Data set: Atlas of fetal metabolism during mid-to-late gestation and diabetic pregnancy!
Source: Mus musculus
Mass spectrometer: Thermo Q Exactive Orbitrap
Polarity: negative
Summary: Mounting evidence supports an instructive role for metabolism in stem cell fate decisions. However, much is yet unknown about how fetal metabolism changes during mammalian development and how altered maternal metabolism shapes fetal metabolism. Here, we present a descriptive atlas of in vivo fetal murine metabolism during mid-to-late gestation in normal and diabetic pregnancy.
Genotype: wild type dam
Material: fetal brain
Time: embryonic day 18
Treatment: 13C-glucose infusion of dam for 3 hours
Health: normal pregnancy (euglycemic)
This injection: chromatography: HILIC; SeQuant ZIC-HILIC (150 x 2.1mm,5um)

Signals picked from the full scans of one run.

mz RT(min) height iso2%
158.042 6.81 6.7e4 -
274.176 6.81 6.7e4 -
227.004 6.81 6.6e4 -
319.002 6.81 6.1e4 -
384.117 6.81 6.1e4 -
195.121 6.81 6.0e4 -
306.148 6.81 5.6e4 -
249.056 6.81 5.6e4 -
182.990 6.81 5.6e4 -
328.123 6.81 5.5e4 -
226.903 6.81 5.3e4 -
344.108 6.81 5.3e4 -
171.076 6.81 4.7e4 -
320.999 6.81 4.6e4 -
184.080 6.81 4.1e4 -
216.050 6.81 3.9e4 -
228.062 6.81 3.7e4 -
140.031 6.81 3.0e4 -
229.082 6.81 2.9e4 -
186.087 6.81 2.9e4 -
293.996 6.81 2.7e4 -
399.039 6.81 2.5e4 -
94.991 6.81 2.4e4 -
158.030 6.81 2.1e4 -
184.987 6.81 2.0e4 -
276.093 6.86 1.5e5 -
201.069 6.86 1.5e5 -
391.107 6.86 1.3e5 -
256.048 6.86 1.3e5 -
300.119 6.86 1.3e5 -
198.059 6.86 1.3e5 -
322.093 6.86 1.2e5 -
309.092 6.86 1.1e5 -
299.023 6.86 1.1e5 -
449.113 6.86 9.3e4 -
146.044 6.86 8.4e4 -
405.086 6.86 6.4e4 -
405.123 6.86 6.1e4 -
209.065 6.86 5.8e4 -
177.039 6.86 5.6e4 -
134.044 6.86 5.2e4 -
368.123 6.86 5.0e4 -
377.000 6.86 4.9e4 -
119.046 6.86 4.7e4 -
88.002 6.86 4.7e4 -
349.062 6.86 4.1e4 -
152.033 6.86 3.8e4 -
429.150 6.86 3.6e4 -
321.045 6.86 3.4e4 -
208.045 6.86 3.3e4 -
199.063 6.86 3.3e4 -
182.979 6.86 2.5e4 -
337.040 6.86 2.2e4 -
431.102 6.91 1.9e5 -
149.044 6.91 1.3e5 -
195.040 6.91 1.2e5 -
443.119 6.91 1.1e5 -
357.066 6.91 9.6e4 -
399.093 6.91 9.5e4 -
272.998 6.91 8.3e4 -
298.113 6.91 7.7e4 -
195.017 6.91 6.8e4 -
314.101 6.91 6.5e4 -
286.976 6.91 6.2e4 -
227.102 6.91 6.0e4 -
302.071 6.91 5.5e4 -
386.092 6.91 5.1e4 -
375.113 6.91 3.8e4 -
395.061 6.91 3.7e4 -
332.043 6.91 3.1e4 -
230.065 6.91 2.9e4 -
314.017 6.96 1.8e5 -
334.080 6.96 1.0e5 -
646.045 6.96 9.3e4 -
231.097 6.96 8.3e4 -
143.033 6.96 3.7e4 -
221.065 6.96 3.6e4 -
320.064 7.01 1.3e5 -
168.041 7.01 9.2e4 -
369.065 7.01 6.3e4 -
96.976 7.01 4.9e4 -
367.100 7.01 3.9e4 -
329.123 7.01 3.8e4 -
999.105 7.07 1.9e5 -
152.994 7.07 5.9e4 -
460.107 7.07 4.9e4 -
249.073 7.12 1.1e5 -
207.988 7.12 8.1e4 -
253.012 7.12 8.1e4 -
937.596 7.12 5.3e4 -
90.044 7.16 1.4e5 -
334.043 7.16 1.3e5 -
125.986 7.16 1.2e5 -
756.149 7.16 1.2e5 -
106.979 7.16 1.2e5 -
254.032 7.16 1.0e5 -
81.951 7.16 9.9e4 -
294.027 7.16 9.7e4 -
128.006 7.16 9.2e4 -
93.971 7.16 7.8e4 -
242.078 7.16 7.4e4 -
881.162 7.16 6.6e4 -
363.072 7.21 1.3e5 -
149.985 7.21 1.3e5 -
167.996 7.21 1.3e5 -
226.047 7.21 1.2e5 -
299.100 7.21 1.1e5 -
253.020 7.21 4.5e4 -
88.048 7.26 1.8e5 -
71.012 7.26 1.6e5 -
249.123 7.26 1.5e5 -
886.200 7.26 1.5e5 -
550.065 7.26 1.2e5 -
369.092 7.26 9.7e4 -
126.039 7.26 8.3e4 -
341.071 7.26 7.6e4 -
596.082 7.26 7.4e4 -
182.897 7.26 6.0e4 -
347.024 7.26 5.7e4 -
277.057 7.31 1.9e5 -
88.017 7.31 1.7e5 -
761.187 7.31 1.7e5 -
402.162 7.31 1.6e5 -
556.120 7.31 1.4e5 -
238.019 7.31 1.4e5 -
236.003 7.31 1.3e5 -
432.125 7.31 1.2e5 -
88.061 7.31 1.1e5 -
513.154 7.31 8.9e4 -
912.126 7.31 8.4e4 -
89.036 7.31 7.1e4 -
145.084 7.31 6.5e4 -
118.039 7.31 5.2e4 -
278.997 7.31 5.1e4 -
337.087 7.36 1.9e5 -
562.176 7.36 1.7e5 -
321.103 7.36 1.6e5 -
119.033 7.36 1.5e5 -
304.077 7.36 1.5e5 -
322.087 7.36 1.4e5 -
392.199 7.36 1.3e5 -
319.077 7.36 1.3e5 -
341.148 7.36 1.2e5 -
185.074 7.36 1.1e5 -
145.049 7.36 1.1e5 -
278.032 7.36 1.0e5 -
131.033 7.36 9.7e4 -
316.144 7.36 9.6e4 -
892.256 7.36 8.8e4 -
767.240 7.36 7.4e4 -
272.082 7.36 7.3e4 -
109.039 7.36 6.3e4 -
201.019 7.36 6.2e4 -
374.051 7.36 4.8e4 -
73.567 7.36 4.5e4 -
90.026 7.36 4.2e4 -
522.085 7.42 1.8e5 -
113.023 7.42 1.7e5 -
152.042 7.42 1.4e5 -
382.061 7.42 1.3e5 -
121.039 7.42 1.1e5 -
292.057 7.42 1.1e5 -
83.012 7.42 1.0e5 -
125.034 7.42 9.5e4 -
349.064 7.42 9.3e4 -
130.013 7.42 9.3e4 -
145.036 7.42 9.0e4 -
183.028 7.42 8.9e4 -
88.028 7.42 6.7e4 -
298.112 7.42 5.3e4 -
85.999 7.42 5.2e4 -
193.034 7.42 5.1e4 -
180.058 7.42 5.1e4 -
321.045 7.42 4.4e4 -
150.077 7.47 1.3e5 -
73.568 7.47 1.1e5 -
125.016 7.47 1.1e5 -
228.080 7.47 1.0e5 -
838.129 7.47 8.6e4 -
105.054 7.47 3.3e4 -
167.042 7.52 1.2e5 -
365.133 7.52 1.2e5 -
322.020 7.52 8.1e4 -
188.102 7.52 6.8e4 -
153.034 7.57 1.3e5 -
471.102 7.57 1.2e5 -
378.070 7.57 8.7e4 -
302.098 7.57 8.4e4 -
163.059 7.57 4.8e4 -
218.065 7.62 1.5e5 -
339.083 7.62 1.1e5 -
253.001 7.62 8.4e4 -
145.049 7.62 7.8e4 -
221.075 7.62 6.2e4 -
321.129 7.62 6.0e4 -
196.027 7.62 5.6e4 -
197.054 7.62 4.6e4 -
341.071 7.62 3.3e4 -
766.104 7.67 1.6e5 -
133.050 7.67 1.4e5 -
